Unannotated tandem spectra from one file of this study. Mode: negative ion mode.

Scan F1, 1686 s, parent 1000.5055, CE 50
- low (<5%): 78.9602
- mid (5-20%): 118.9674
- top (>50%): 146.9622; 174.9570

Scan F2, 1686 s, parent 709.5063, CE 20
- high (20-50%): 660.5161
- top (>50%): 659.5128

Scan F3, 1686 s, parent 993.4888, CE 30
- low (<5%): 143.9360; 144.9599; 164.9281; 174.9569; 188.9500; 190.9292
- mid (5-20%): 112.9867; 166.9252; 235.9269
- high (20-50%): 101.9421
- top (>50%): 145.9317

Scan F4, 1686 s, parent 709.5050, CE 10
- high (20-50%): 660.5149
- top (>50%): 659.5116; 709.5038

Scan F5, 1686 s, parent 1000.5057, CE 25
- mid (5-20%): 146.9624; 242.9445
- top (>50%): 174.9572

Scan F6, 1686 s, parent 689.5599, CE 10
- low (<5%): 688.5473
- top (>50%): 689.5590

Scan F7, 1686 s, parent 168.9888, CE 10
- low (<5%): 78.9583; 124.8851; 125.0963
- top (>50%): 168.9887

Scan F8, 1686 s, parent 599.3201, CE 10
- low (<5%): 598.3072
- top (>50%): 599.3191

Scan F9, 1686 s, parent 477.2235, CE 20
- low (<5%): 78.9587; 171.0057; 477.2244
- mid (5-20%): 379.1941; 410.2391
- high (20-50%): 152.9955
- top (>50%): 409.2356

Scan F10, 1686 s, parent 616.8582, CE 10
- high (20-50%): 238.0770
- top (>50%): 616.8574

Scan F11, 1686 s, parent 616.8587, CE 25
- low (<5%): 239.0750
- top (>50%): 238.0774

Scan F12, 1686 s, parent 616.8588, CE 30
- low (<5%): 239.0751
- top (>50%): 238.0774

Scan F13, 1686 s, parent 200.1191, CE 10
- low (<5%): 112.9395; 137.8987; 172.8859
- top (>50%): 200.1191

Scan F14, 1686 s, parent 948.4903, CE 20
- low (<5%): 112.9864; 145.9424; 189.9321
- mid (5-20%): 174.9568
- high (20-50%): 102.9497
- top (>50%): 146.9394; 190.9291

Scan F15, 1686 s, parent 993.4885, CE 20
- low (<5%): 164.9281; 174.9569; 180.9737; 188.9503; 233.9319; 233.9471; 234.9124
- mid (5-20%): 112.9866; 166.9252
- high (20-50%): 101.9420
- top (>50%): 145.9317; 235.9269

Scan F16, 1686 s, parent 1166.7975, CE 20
- mid (5-20%): 410.2388
- high (20-50%): 152.9956
- top (>50%): 409.2356

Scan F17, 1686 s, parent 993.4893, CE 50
- low (<5%): 57.9517; 96.9607; 106.9442; 136.9328; 146.9617; 164.9278; 174.9560; 190.9285
- mid (5-20%): 78.9599; 102.9495; 112.9864; 138.9301; 144.9600; 146.9393; 166.9250
- top (>50%): 101.9417; 145.9314

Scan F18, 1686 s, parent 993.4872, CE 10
- low (<5%): 112.9851; 166.9236; 180.9726; 233.9303; 233.9462; 234.9110
- mid (5-20%): 145.9302
- top (>50%): 235.9254

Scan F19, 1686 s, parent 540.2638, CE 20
- low (<5%): 112.9859; 146.9386; 174.9562; 199.8979; 255.2332; 268.8867; 278.9154; 336.8553; 336.8764; 461.3106; 471.3444; 472.1136; 481.3132
- mid (5-20%): 190.9288; 460.3065; 480.3087
- top (>50%): 540.2630

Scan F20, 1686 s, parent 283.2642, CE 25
- low (<5%): 265.1301
- top (>50%): 283.2639

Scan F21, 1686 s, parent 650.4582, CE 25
- low (<5%): 99.9256
- mid (5-20%): 283.2643; 367.1894
- top (>50%): 366.1865; 650.4574

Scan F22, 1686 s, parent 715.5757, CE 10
- low (<5%): 714.5620
- top (>50%): 715.5749

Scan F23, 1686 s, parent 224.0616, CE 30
- low (<5%): 98.9556
- mid (5-20%): 126.9047; 224.0615
- top (>50%): 96.9598

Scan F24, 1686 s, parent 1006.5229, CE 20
- low (<5%): 136.9110; 180.9009
- mid (5-20%): 180.9743; 248.9615
- top (>50%): 112.9869

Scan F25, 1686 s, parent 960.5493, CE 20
- low (<5%): 175.9581
- mid (5-20%): 146.9596
- top (>50%): 174.9546

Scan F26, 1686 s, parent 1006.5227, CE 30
- low (<5%): 136.9115; 180.9012
- mid (5-20%): 180.9748
- top (>50%): 112.9874

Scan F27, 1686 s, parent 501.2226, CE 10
- low (<5%): 296.8887; 456.1305
- mid (5-20%): 434.2386
- high (20-50%): 433.2351
- top (>50%): 501.2226

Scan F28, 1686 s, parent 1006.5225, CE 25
- low (<5%): 136.9115; 180.9011; 248.9615
- mid (5-20%): 180.9747
- top (>50%): 112.9873

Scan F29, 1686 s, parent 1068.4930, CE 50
- low (<5%): 148.9583; 183.0135
- mid (5-20%): 118.9681
- high (20-50%): 311.1699
- top (>50%): 146.9629; 174.9577

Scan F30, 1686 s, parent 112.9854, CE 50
- top (>50%): 68.9956

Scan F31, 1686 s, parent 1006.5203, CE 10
- mid (5-20%): 180.8988
- high (20-50%): 180.9723
- top (>50%): 112.9850; 248.9595

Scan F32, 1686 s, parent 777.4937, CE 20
- low (<5%): 255.2338; 331.2641; 343.2288; 716.5716
- mid (5-20%): 303.2341; 329.2484; 659.5124
- top (>50%): 102.9578

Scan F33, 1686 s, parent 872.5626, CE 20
- low (<5%): 116.9292
- mid (5-20%): 89.0254
- top (>50%): 112.9865

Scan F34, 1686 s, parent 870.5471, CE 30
- low (<5%): 68.9966; 78.9597; 152.9962; 168.0434; 255.2332; 269.2488; 280.2364; 283.2645; 303.2332; 319.2284
- high (20-50%): 89.0254; 279.2335
- top (>50%): 112.9865

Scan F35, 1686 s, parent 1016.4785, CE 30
- low (<5%): 58.9607; 144.9443; 145.9427; 146.9620; 188.9500; 189.9327; 191.9475; 236.9493; 246.0760; 254.9596; 371.0068; 399.0013; 418.0159
- mid (5-20%): 112.9871; 174.9577; 417.0124
- top (>50%): 102.9505; 146.9402; 190.9300

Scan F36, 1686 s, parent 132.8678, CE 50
- low (<5%): 56.9183; 65.0099; 90.0094; 91.0128; 105.0283
- mid (5-20%): 64.0064; 94.9926; 97.9308
- high (20-50%): 131.0315
- top (>50%): 132.8677

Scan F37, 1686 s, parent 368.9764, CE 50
- low (<5%): 126.8812
- mid (5-20%): 68.9959; 126.9048; 146.9612; 164.9274; 168.9895; 184.0205; 312.1713
- high (20-50%): 96.9604; 136.9327; 183.0124
- top (>50%): 78.9594; 118.9929; 311.1689

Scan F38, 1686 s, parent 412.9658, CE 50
- low (<5%): 68.9959; 78.9592; 79.9574; 83.9310; 84.9387; 114.9492; 119.9314; 128.9284; 169.9825; 233.1541; 299.1255
- mid (5-20%): 96.9605; 205.1599; 218.9855; 245.1516
- top (>50%): 118.9929; 168.9895

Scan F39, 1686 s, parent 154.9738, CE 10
- low (<5%): 66.9941; 112.9850
- high (20-50%): 110.9840
- top (>50%): 154.9737

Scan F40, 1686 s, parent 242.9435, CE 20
- low (<5%): 148.9565; 175.9593
- high (20-50%): 146.9610
- top (>50%): 174.9559

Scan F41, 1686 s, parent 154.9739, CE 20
- mid (5-20%): 66.9943; 154.9738
- top (>50%): 110.9841

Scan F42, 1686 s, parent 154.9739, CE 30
- low (<5%): 57.9754; 154.9738
- top (>50%): 66.9944; 110.9841

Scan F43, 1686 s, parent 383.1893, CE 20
- low (<5%): 99.9253; 100.9330; 321.1888; 339.1990; 358.1813; 365.1782
- mid (5-20%): 116.9281
- top (>50%): 383.1889

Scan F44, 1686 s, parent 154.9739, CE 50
- low (<5%): 57.9754; 64.9786
- mid (5-20%): 110.9841
- top (>50%): 66.9943

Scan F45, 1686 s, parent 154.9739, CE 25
- mid (5-20%): 154.9738
- high (20-50%): 66.9944
- top (>50%): 110.9841

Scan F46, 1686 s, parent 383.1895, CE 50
- low (<5%): 79.9570; 83.9306; 253.2535
- mid (5-20%): 117.9284
- high (20-50%): 84.9384; 99.9255; 100.9333
- top (>50%): 116.9282

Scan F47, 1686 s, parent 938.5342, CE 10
- low (<5%): 180.8993
- high (20-50%): 180.9728
- top (>50%): 112.9853

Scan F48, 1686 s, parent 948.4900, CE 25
- low (<5%): 145.9423; 174.9567
- high (20-50%): 102.9496; 190.9291
- top (>50%): 146.9393

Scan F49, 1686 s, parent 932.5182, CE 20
- mid (5-20%): 146.9618
- top (>50%): 174.9567

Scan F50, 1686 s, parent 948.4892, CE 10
- low (<5%): 102.9486; 189.9312
- high (20-50%): 146.9385
- top (>50%): 190.9282

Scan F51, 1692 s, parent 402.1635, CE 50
- low (<5%): 100.9254; 101.9408; 104.9122; 120.8961; 120.9071; 126.9045; 136.9019; 141.9358; 144.9587
- mid (5-20%): 83.9306; 96.9597; 116.9279
- high (20-50%): 78.9588; 119.9072; 135.9021
- top (>50%): 99.9255; 103.9123; 118.8994

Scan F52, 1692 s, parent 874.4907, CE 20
- low (<5%): 112.9853; 117.9285
- mid (5-20%): 89.0243
- top (>50%): 116.9284

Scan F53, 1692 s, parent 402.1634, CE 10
- low (<5%): 333.8942
- top (>50%): 402.1631

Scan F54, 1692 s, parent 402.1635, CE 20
- low (<5%): 103.9123; 118.8992; 119.9069; 135.9020; 367.1886
- mid (5-20%): 366.1863
- top (>50%): 402.1633

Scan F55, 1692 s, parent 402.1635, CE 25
- low (<5%): 99.9255; 100.9330; 118.8994; 265.2534
- mid (5-20%): 103.9124; 119.9072; 135.9020; 367.1886
- high (20-50%): 366.1864
- top (>50%): 402.1632

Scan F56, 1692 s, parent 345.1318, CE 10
- low (<5%): 316.2568; 327.2321
- mid (5-20%): 197.1154; 278.1475; 299.2086
- top (>50%): 277.1442; 345.1316

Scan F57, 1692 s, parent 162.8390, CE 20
- low (<5%): 75.0032; 119.9074; 125.8731; 127.8702; 160.8419
- mid (5-20%): 118.9929
- top (>50%): 162.8389

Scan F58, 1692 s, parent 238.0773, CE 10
- top (>50%): 238.0771

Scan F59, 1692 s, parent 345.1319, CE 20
- low (<5%): 121.0292; 205.1594; 281.1985; 316.2572; 327.2326; 345.1341
- mid (5-20%): 127.1126; 134.0370; 197.1155; 233.1544; 278.1476; 299.2084
- top (>50%): 277.1442

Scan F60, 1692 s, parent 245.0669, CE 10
- low (<5%): 176.9599; 180.9891
- top (>50%): 245.0668

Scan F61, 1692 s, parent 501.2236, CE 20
- low (<5%): 501.2224
- mid (5-20%): 78.9587; 434.2391
- top (>50%): 152.9955; 433.2355

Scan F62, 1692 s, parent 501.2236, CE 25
- low (<5%): 153.9991; 171.0061; 174.9560; 296.8820; 303.2326; 304.9135; 456.1309
- mid (5-20%): 78.9596; 434.2393
- top (>50%): 152.9962; 433.2360

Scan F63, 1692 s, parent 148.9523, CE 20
- low (<5%): 57.9754; 89.0241; 104.9288; 118.9658; 120.9617
- mid (5-20%): 79.9572
- top (>50%): 148.9522

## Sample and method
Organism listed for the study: Homo sapiens
Dataset: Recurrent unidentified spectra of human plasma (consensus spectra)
